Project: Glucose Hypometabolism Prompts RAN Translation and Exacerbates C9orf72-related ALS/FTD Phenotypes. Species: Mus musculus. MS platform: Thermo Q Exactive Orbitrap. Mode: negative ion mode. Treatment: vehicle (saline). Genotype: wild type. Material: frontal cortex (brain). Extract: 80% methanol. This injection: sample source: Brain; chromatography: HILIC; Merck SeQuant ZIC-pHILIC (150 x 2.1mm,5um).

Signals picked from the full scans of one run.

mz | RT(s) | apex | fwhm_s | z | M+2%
197.895 | 757 | 4.3e4 | 16 | - | -
458.853 | 757 | 3.8e4 | 31 | - | -
273.001 | 757 | 2.9e4 | 26 | - | -
194.900 | 757 | 2.3e4 | 12 | - | -
630.817 | 757 | 2.2e4 | 14 | - | -
180.030 | 757 | 2.2e4 | 48 | - | -
159.102 | 757 | 2.0e4 | 13 | - | -
286.963 | 757 | 2.0e4 | 19 | - | -
189.040 | 757 | 2.0e4 | 14 | - | -
134.047 | 759 | 3.0e5 | 322 | - | -
170.997 | 759 | 1.5e5 | 45 | - | -
128.039 | 759 | 4.3e4 | 34 | - | -
137.940 | 759 | 4.1e4 | 28 | - | -
238.892 | 759 | 2.2e4 | 29 | - | -
127.997 | 759 | 2.2e4 | 164 | - | -
244.023 | 759 | 1.9e4 | 13 | - | -
153.056 | 759 | 1.8e4 | 25 | - | -
432.856 | 760 | 8.6e4 | 33 | - | -
116.983 | 760 | 3.9e4 | 42 | - | -
138.031 | 760 | 2.3e4 | 27 | - | -
151.026 | 760 | 2.1e4 | 36 | - | -
245.012 | 760 | 2.0e4 | 10 | - | -
122.025 | 761 | 1.6e5 | 14 | - | -
241.059 | 761 | 6.7e4 | 26 | - | -
172.025 | 761 | 4.7e4 | 17 | - | -
199.001 | 761 | 3.9e4 | 18 | - | -
204.999 | 761 | 2.3e4 | 32 | - | -
259.013 | 763 | 3.0e4 | 14 | - | -
572.789 | 763 | 2.6e4 | 18 | - | -
139.999 | 763 | 2.4e4 | 56 | - | -
145.087 | 763 | 1.9e4 | 36 | - | -
492.823 | 763 | 1.9e4 | 8 | - | -
474.812 | 764 | 5.3e4 | 20 | - | -
484.987 | 764 | 3.8e4 | 9 | - | -
296.977 | 764 | 3.8e4 | 13 | - | -
128.072 | 764 | 2.7e4 | 34 | - | -
435.119 | 765 | 2.2e5 | 14 | 1 | -
122.025 | 765 | 1.7e5 | 14 | - | -
497.055 | 765 | 1.9e4 | 7 | - | -
426.914 | 765 | 1.9e4 | 14 | - | -
116.035 | 767 | 2.8e5 | 60 | - | -
314.065 | 767 | 1.1e5 | 10 | - | -
125.900 | 767 | 5.7e4 | 18 | - | -
454.838 | 767 | 4.4e4 | 27 | - | -
532.841 | 767 | 3.6e4 | 23 | - | -
533.096 | 767 | 2.3e4 | 8 | - | -
193.014 | 767 | 1.9e4 | 23 | - | -
185.118 | 767 | 1.9e4 | 26 | - | -
160.025 | 768 | 1.6e5 | 13 | - | -
352.890 | 768 | 1.2e5 | 20 | - | -
446.976 | 768 | 3.8e4 | 12 | - | -
119.039 | 768 | 3.5e4 | 37 | - | -
378.886 | 768 | 2.7e4 | 22 | - | -
222.008 | 768 | 2.4e4 | 13 | - | -
168.066 | 768 | 2.0e4 | 31 | - | -
336.876 | 768 | 1.9e4 | 19 | - | -
319.043 | 769 | 2.0e5 | 13 | 1 | -
394.846 | 769 | 2.0e5 | 18 | 1 | -
255.913 | 769 | 7.4e4 | 17 | - | -
299.863 | 769 | 6.0e4 | 36 | - | -
417.020 | 769 | 5.9e4 | 13 | - | -
256.910 | 769 | 5.1e4 | 20 | - | -
472.823 | 769 | 2.5e4 | 13 | - | -
412.856 | 769 | 2.2e4 | 12 | - | -
236.903 | 770 | 1.8e5 | 20 | - | -
523.057 | 770 | 5.9e4 | 12 | - | -
296.869 | 770 | 5.8e4 | 16 | - | -
410.868 | 770 | 5.5e4 | 13 | - | -
316.877 | 770 | 4.6e4 | 16 | - | -
454.813 | 770 | 3.6e4 | 14 | - | -
280.909 | 770 | 3.4e4 | 21 | - | -
204.938 | 770 | 2.1e4 | 12 | - | -
149.945 | 770 | 2.1e4 | 46 | - | -
330.953 | 770 | 1.9e4 | 14 | - | -
139.007 | 772 | 5.6e4 | 32 | - | -
220.046 | 772 | 4.2e4 | 9 | - | -
331.984 | 772 | 4.2e4 | 20 | - | -
434.864 | 772 | 4.1e4 | 26 | - | -
128.040 | 772 | 3.4e4 | 25 | - | -
274.872 | 772 | 3.3e4 | 18 | - | -
202.943 | 772 | 3.1e4 | 21 | - | -
470.834 | 772 | 2.9e4 | 10 | - | -
190.036 | 772 | 2.4e4 | 21 | - | -
452.824 | 772 | 2.3e4 | 8 | - | -
302.064 | 772 | 2.1e4 | 8 | - | -
234.914 | 773 | 1.9e5 | 13 | - | -
392.857 | 773 | 1.3e5 | 14 | 1 | -
332.890 | 773 | 9.9e4 | 14 | - | -
272.924 | 773 | 6.8e4 | 17 | - | -
336.887 | 773 | 5.7e4 | 17 | - | -
434.813 | 773 | 4.2e4 | 10 | - | -
346.947 | 773 | 3.8e4 | 18 | - | -
390.954 | 773 | 3.7e4 | 14 | - | -
256.917 | 773 | 3.1e4 | 18 | - | -
254.919 | 773 | 3.0e4 | 7 | - | -
358.887 | 773 | 2.8e4 | 14 | - | -
337.995 | 773 | 2.4e4 | 8 | - | -
227.032 | 773 | 2.2e4 | 7 | - | -
129.030 | 773 | 1.9e4 | 30 | - | -
148.040 | 773 | 1.9e4 | 20 | - | -
240.018 | 774 | 2.8e5 | 10 | 1 | -
330.901 | 774 | 1.8e5 | 12 | 1 | -
374.846 | 774 | 1.2e5 | 13 | 1 | -
194.906 | 774 | 7.4e4 | 13 | - | -
208.018 | 774 | 7.4e4 | 34 | 1 | -
315.879 | 774 | 6.3e4 | 17 | - | -
350.901 | 774 | 6.1e4 | 16 | - | -
408.879 | 774 | 4.6e4 | 10 | - | -
161.009 | 774 | 3.5e4 | 18 | - | -
328.937 | 774 | 3.1e4 | 14 | - | -
369.010 | 774 | 2.8e4 | 14 | - | -
426.889 | 774 | 2.8e4 | 9 | - | -
200.943 | 774 | 2.8e4 | 16 | - | -
294.880 | 774 | 2.5e4 | 8 | - | -
270.935 | 774 | 2.3e4 | 10 | - | -
157.062 | 774 | 1.8e4 | 36 | - | -
312.891 | 776 | 1.8e5 | 12 | - | -
348.912 | 776 | 5.9e4 | 12 | - | -
242.991 | 776 | 5.4e4 | 9 | - | -
284.947 | 776 | 5.0e4 | 8 | - | -
390.868 | 776 | 5.0e4 | 12 | - | -
253.924 | 776 | 4.8e4 | 12 | - | -
356.861 | 776 | 4.8e4 | 20 | - | -
298.931 | 776 | 3.9e4 | 17 | - | -
125.900 | 776 | 3.8e4 | 9 | - | -
276.895 | 776 | 3.5e4 | 16 | - | -
229.954 | 776 | 3.1e4 | 21 | - | -
313.890 | 776 | 2.9e4 | 12 | - | -
89.027 | 776 | 2.4e4 | 7 | - | -
356.898 | 776 | 2.1e4 | 8 | - | -
372.857 | 776 | 2.0e4 | 9 | - | -
271.034 | 777 | 8.2e4 | 17 | - | -
398.955 | 777 | 5.4e4 | 8 | - | -
414.977 | 777 | 3.4e4 | 5 | - | -
272.883 | 777 | 3.0e4 | 10 | - | -
436.965 | 777 | 2.4e4 | 7 | - | -
278.920 | 777 | 2.1e4 | 17 | - | -
235.913 | 777 | 2.1e4 | 9 | - | -
372.971 | 777 | 1.9e4 | 9 | - | -
171.030 | 777 | 1.8e4 | 14 | - | -
466.942 | 777 | 1.8e4 | 7 | - | -
449.034 | 778 | 3.4e4 | 9 | - | -
128.030 | 778 | 2.7e4 | 10 | - | -
210.008 | 778 | 2.4e4 | 5 | - | -
307.151 | 778 | 2.1e4 | 12 | - | -
223.020 | 778 | 2.0e4 | 9 | - | -
173.957 | 778 | 1.9e4 | 16 | - | -
272.947 | 780 | 1.3e5 | 23 | - | -
308.968 | 780 | 6.4e4 | 23 | - | -
163.025 | 780 | 5.5e4 | 35 | - | -
99.020 | 780 | 3.2e4 | 42 | - | -
197.012 | 780 | 2.5e4 | 12 | - | -
519.994 | 780 | 2.1e4 | 5 | - | -
254.936 | 780 | 2.0e4 | 15 | - | -
123.045 | 780 | 1.9e4 | 50 | - | -
377.012 | 781 | 2.3e4 | 5 | - | -
168.991 | 782 | 2.4e5 | 11 | - | -
384.033 | 782 | 9.1e4 | 13 | - | -
72.993 | 782 | 8.4e4 | 8 | - | -
303.012 | 782 | 7.1e4 | 10 | - | -
482.009 | 782 | 6.6e4 | 13 | - | -
579.986 | 782 | 4.5e4 | 11 | - | -
558.004 | 782 | 3.2e4 | 8 | - | -
351.038 | 782 | 3.2e4 | 11 | - | -
460.028 | 783 | 2.5e5 | 11 | 1 | -
133.024 | 783 | 1.4e5 | 10 | - | -
137.003 | 783 | 9.1e4 | 26 | - | -
725.109 | 783 | 4.1e4 | 7 | - | -
140.046 | 783 | 3.8e4 | 62 | - | -
420.091 | 783 | 2.5e4 | 10 | - | -
274.955 | 783 | 2.3e4 | 11 | - | -
316.954 | 785 | 2.7e5 | 24 | - | -
127.003 | 785 | 7.0e4 | 13 | - | -
215.017 | 785 | 5.7e4 | 11 | - | -
348.025 | 785 | 4.3e4 | 11 | - | -
160.061 | 785 | 2.9e4 | 97 | - | -
126.056 | 785 | 2.8e4 | 76 | - | -
118.041 | 785 | 2.0e4 | 9 | - | -
112.999 | 786 | 2.3e5 | 57 | - | -
78.959 | 786 | 1.9e5 | 25 | - | -
115.040 | 786 | 1.8e5 | 5 | - | -
349.022 | 786 | 1.7e5 | 11 | - | -
267.036 | 786 | 1.1e5 | 10 | - | -
252.973 | 786 | 9.2e4 | 11 | - | -
238.977 | 786 | 6.6e4 | 13 | - | -
289.017 | 786 | 6.3e4 | 9 | - | -
147.020 | 786 | 4.9e4 | 274 | - | -
290.981 | 786 | 4.5e4 | 7 | - | -
156.912 | 786 | 4.4e4 | 11 | - | -
159.010 | 786 | 3.5e4 | 16 | - | -
440.028 | 786 | 3.3e4 | 11 | - | -
333.027 | 786 | 2.5e4 | 11 | - | -
116.007 | 787 | 2.8e5 | 10 | - | -
122.025 | 787 | 1.8e5 | 33 | - | -
464.946 | 787 | 1.6e5 | 9 | 1 | -
132.804 | 787 | 1.2e5 | 7 | - | -
72.993 | 787 | 1.1e5 | 8 | - | -
133.226 | 787 | 9.2e4 | 10 | - | -
171.103 | 787 | 4.7e4 | 320 | - | -
401.029 | 787 | 2.6e4 | 11 | - | -
112.986 | 788 | 2.9e5 | 5 | - | -
393.044 | 788 | 7.1e4 | 13 | - | -
247.166 | 788 | 4.7e4 | 16 | - | -
112.015 | 788 | 3.3e4 | 142 | - | -
172.098 | 788 | 2.9e4 | 54 | - | -
622.079 | 788 | 2.7e4 | 7 | - | -
350.950 | 788 | 2.2e4 | 11 | - | -
536.068 | 790 | 8.6e4 | 11 | - | -
685.006 | 790 | 6.3e4 | 11 | - | -
125.900 | 790 | 4.4e4 | 36 | - | -
125.047 | 790 | 2.5e4 | 127 | - | -
172.061 | 790 | 2.4e4 | 168 | - | -
317.954 | 790 | 2.2e4 | 6 | - | -
357.070 | 791 | 9.6e4 | 11 | - | -
394.930 | 791 | 8.2e4 | 21 | - | -
315.957 | 791 | 6.0e4 | 20 | - | -
127.897 | 791 | 2.6e4 | 10 | - | -
479.007 | 791 | 2.1e4 | 10 | - | -
535.037 | 792 | 7.8e4 | 16 | - | -
587.030 | 792 | 7.5e4 | 13 | 1 | -
114.999 | 792 | 4.0e4 | 10 | - | -
257.176 | 792 | 3.5e4 | 140 | - | -
189.052 | 792 | 2.6e4 | 11 | - | -
157.033 | 792 | 2.6e4 | 26 | - | -
472.909 | 792 | 2.5e4 | 6 | - | -
356.999 | 793 | 1.5e5 | 28 | - | -
349.054 | 793 | 3.7e4 | 8 | - | -
188.020 | 793 | 2.3e4 | 10 | - | -
706.988 | 793 | 2.1e4 | 9 | - | -
392.942 | 795 | 2.7e5 | 20 | 1 | -
313.969 | 795 | 2.3e5 | 22 | - | -
391.946 | 795 | 6.5e4 | 17 | - | -
114.971 | 795 | 4.8e4 | 10 | - | -
196.895 | 795 | 4.5e4 | 21 | - | -
742.068 | 795 | 3.5e4 | 13 | - | -
416.965 | 795 | 3.2e4 | 23 | - | -
309.046 | 795 | 2.0e4 | 11 | - | -
280.910 | 795 | 1.9e4 | 19 | - | -
435.119 | 795 | 1.8e4 | 10 | - | -
254.913 | 796 | 2.4e5 | 33 | - | -
235.991 | 796 | 1.7e5 | 22 | - | -
182.997 | 796 | 7.8e4 | 13 | - | -
146.025 | 796 | 6.7e4 | 323 | - | -
166.975 | 796 | 6.6e4 | 9 | - | -
210.008 | 796 | 3.2e4 | 13 | - | -
209.009 | 796 | 2.9e4 | 31 | - | -
157.014 | 796 | 2.7e4 | 27 | - | -
96.966 | 796 | 1.9e4 | 18 | - | -
384.957 | 797 | 6.5e4 | 19 | - | -
127.004 | 797 | 6.2e4 | 10 | - | -
470.920 | 797 | 4.3e4 | 24 | - | -
306.979 | 797 | 4.0e4 | 18 | - | -
212.980 | 797 | 2.8e4 | 8 | - | -
138.031 | 797 | 2.5e4 | 51 | - | -
231.014 | 797 | 2.3e4 | 5 | - | -
505.988 | 799 | 1.4e5 | 18 | 1 | -
374.846 | 799 | 2.0e4 | 25 | - | -
373.065 | 800 | 2.2e5 | 10 | 1 | -
314.880 | 800 | 1.0e5 | 23 | - | -
297.070 | 800 | 9.0e4 | 9 | - | -
402.995 | 800 | 5.5e4 | 12 | - | -
395.047 | 800 | 5.1e4 | 10 | - | -
415.021 | 800 | 4.6e4 | 9 | - | -
336.887 | 800 | 3.0e4 | 26 | - | -
257.078 | 800 | 2.7e4 | 9 | - | -
178.051 | 800 | 1.9e4 | 65 | - | -
236.902 | 801 | 2.7e4 | 23 | - | -
417.029 | 801 | 2.2e4 | 6 | - | -
189.004 | 802 | 9.0e4 | 14 | - | -
318.094 | 802 | 6.1e4 | 12 | - | -
298.931 | 802 | 3.8e4 | 47 | - | -
237.987 | 802 | 3.7e4 | 24 | - | -
195.030 | 802 | 3.4e4 | 37 | - | -
535.118 | 802 | 3.3e4 | 13 | - | -
146.009 | 802 | 3.1e4 | 9 | - | -
165.030 | 802 | 2.3e4 | 118 | - | -
256.950 | 802 | 2.2e4 | 48 | - | -
346.055 | 802 | 2.2e4 | 29 | - | -
128.074 | 802 | 1.8e4 | 79 | - | -
276.895 | 804 | 2.7e4 | 46 | - | -
98.967 | 805 | 7.7e4 | 19 | - | -
378.981 | 805 | 2.5e4 | 27 | - | -
165.019 | 806 | 2.0e5 | 22 | 1 | -
127.004 | 806 | 6.0e4 | 33 | - | -
174.017 | 806 | 3.5e4 | 52 | - | -
318.989 | 806 | 2.6e4 | 10 | - | -
341.025 | 808 | 5.0e4 | 13 | - | -
432.987 | 808 | 3.6e4 | 14 | - | -
492.954 | 808 | 2.6e4 | 10 | - | -
160.025 | 809 | 1.6e5 | 33 | - | -
414.977 | 809 | 1.0e5 | 12 | - | -
225.985 | 809 | 6.2e4 | 13 | - | -
510.964 | 809 | 2.0e4 | 7 | - | -
116.035 | 810 | 2.9e5 | 103 | - | -
261.073 | 810 | 2.5e5 | 12 | 1 | -
243.062 | 810 | 7.8e4 | 12 | - | -
421.076 | 810 | 2.5e4 | 16 | - | -
731.104 | 810 | 2.1e4 | 12 | - | -
139.999 | 810 | 1.9e4 | 47 | - | -
305.069 | 811 | 3.0e5 | 13 | 2 | -
709.121 | 811 | 3.4e4 | 13 | - | -
128.039 | 811 | 2.6e4 | 29 | - | -
481.050 | 813 | 5.6e4 | 13 | - | -
175.036 | 813 | 3.8e4 | 11 | - | -
373.100 | 813 | 3.1e4 | 9 | - | -
148.033 | 813 | 2.8e4 | 81 | - | -
338.887 | 813 | 2.4e4 | 42 | - | -
272.000 | 814 | 9.9e4 | 15 | - | -
633.127 | 814 | 8.6e4 | 13 | 1 | -
356.898 | 814 | 3.8e4 | 51 | - | -
128.040 | 814 | 3.2e4 | 62 | - | -
744.084 | 814 | 2.8e4 | 16 | - | -
87.045 | 814 | 2.6e4 | 265 | - | -
655.109 | 814 | 2.3e4 | 16 | - | -
158.127 | 814 | 2.2e4 | 53 | - | -
254.928 | 814 | 2.0e4 | 32 | - | -
388.966 | 815 | 2.7e5 | 17 | - | -
304.079 | 815 | 1.2e5 | 15 | - | -
466.943 | 815 | 9.0e4 | 18 | 1 | -
465.946 | 815 | 2.2e4 | 17 | - | -
239.003 | 815 | 2.1e4 | 15 | - | -
161.009 | 815 | 1.9e4 | 34 | - | -
125.900 | 817 | 3.5e4 | 7 | - | -
119.030 | 817 | 2.5e4 | 7 | - | -
176.020 | 817 | 2.2e4 | 12 | - | -
228.997 | 817 | 1.9e4 | 11 | - | -
310.988 | 818 | 1.7e5 | 16 | - | -
387.969 | 818 | 6.1e4 | 17 | - | -
371.538 | 818 | 4.8e4 | 17 | - | -
309.992 | 818 | 4.3e4 | 13 | - | -
338.066 | 818 | 4.2e4 | 15 | - | -
199.969 | 818 | 1.9e4 | 12 | - | -
229.046 | 819 | 1.5e5 | 12 | 1 | -
389.967 | 819 | 3.8e4 | 18 | - | -
544.920 | 819 | 2.4e4 | 21 | - | -
200.986 | 819 | 2.2e4 | 38 | - | -
653.155 | 819 | 1.9e4 | 13 | - | -
152.986 | 821 | 3.0e5 | 15 | - | -
260.976 | 821 | 5.7e4 | 47 | - | -
178.051 | 821 | 1.9e4 | 30 | - | -
170.997 | 822 | 1.2e5 | 54 | - | -
190.036 | 822 | 1.1e5 | 13 | - | -
262.963 | 822 | 7.6e4 | 16 | - | -
507.140 | 822 | 3.5e4 | 15 | - | -
176.944 | 822 | 3.5e4 | 38 | - | -
260.910 | 822 | 2.7e4 | 42 | - | -
135.945 | 823 | 4.2e4 | 30 | - | -
208.934 | 823 | 4.2e4 | 32 | - | -
125.900 | 823 | 4.0e4 | 11 | - | -
340.940 | 823 | 3.8e4 | 19 | - | -
154.062 | 823 | 2.7e4 | 53 | - | -
312.891 | 825 | 2.8e5 | 34 | - | -
348.912 | 825 | 1.5e5 | 33 | 1 | -
317.099 | 825 | 1.0e5 | 12 | 1 | -
390.868 | 825 | 7.0e4 | 30 | 1 | -
426.889 | 825 | 6.3e4 | 32 | 1 | -
254.921 | 825 | 6.0e4 | 32 | - | -
119.030 | 825 | 3.3e4 | 20 | - | -
154.947 | 825 | 2.9e4 | 38 | - | -
278.921 | 825 | 2.8e4 | 57 | - | -
294.880 | 825 | 2.7e4 | 35 | - | -
314.888 | 825 | 2.4e4 | 33 | - | -
372.857 | 825 | 2.4e4 | 32 | - | -
253.924 | 826 | 7.7e4 | 33 | - | -
282.029 | 826 | 4.4e4 | 13 | - | -
235.913 | 826 | 3.8e4 | 35 | - | -
280.013 | 826 | 3.3e4 | 15 | - | -
328.058 | 826 | 2.2e4 | 42 | - | -
235.953 | 826 | 2.1e4 | 24 | - | -
182.997 | 827 | 8.6e4 | 13 | - | -
408.879 | 827 | 7.9e4 | 28 | 1 | -
139.007 | 827 | 6.2e4 | 42 | - | -
270.935 | 827 | 6.1e4 | 28 | - | -
232.952 | 827 | 6.1e4 | 11 | - | -
206.030 | 827 | 4.8e4 | 15 | - | -
175.946 | 827 | 4.5e4 | 33 | - | -
202.943 | 827 | 4.4e4 | 33 | - | -
313.890 | 827 | 4.4e4 | 35 | - | -
282.957 | 827 | 3.0e4 | 44 | - | -
236.910 | 827 | 3.0e4 | 28 | - | -
350.860 | 827 | 2.2e4 | 31 | - | -
310.902 | 827 | 2.2e4 | 19 | - | -
334.089 | 827 | 2.0e4 | 17 | - | -
120.012 | 827 | 1.9e4 | 32 | - | -
166.975 | 827 | 1.9e4 | 22 | - | -
154.975 | 829 | 2.3e5 | 12 | - | -
209.030 | 829 | 7.3e4 | 69 | - | -
310.930 | 829 | 4.4e4 | 12 | - | -
229.954 | 829 | 3.8e4 | 35 | - | -
366.937 | 829 | 3.3e4 | 9 | - | -
189.040 | 829 | 2.9e4 | 26 | - | -
210.931 | 829 | 2.6e4 | 24 | - | -
414.876 | 829 | 1.8e4 | 19 | - | -
124.007 | 830 | 1.0e5 | 25 | - | -
390.981 | 830 | 4.1e4 | 54 | - | -
128.031 | 830 | 2.8e4 | 41 | - | -
96.960 | 830 | 2.1e4 | 41 | - | -
137.940 | 830 | 1.9e4 | 21 | - | -
195.992 | 831 | 1.8e5 | 12 | - | -
259.013 | 831 | 1.7e5 | 14 | - | -
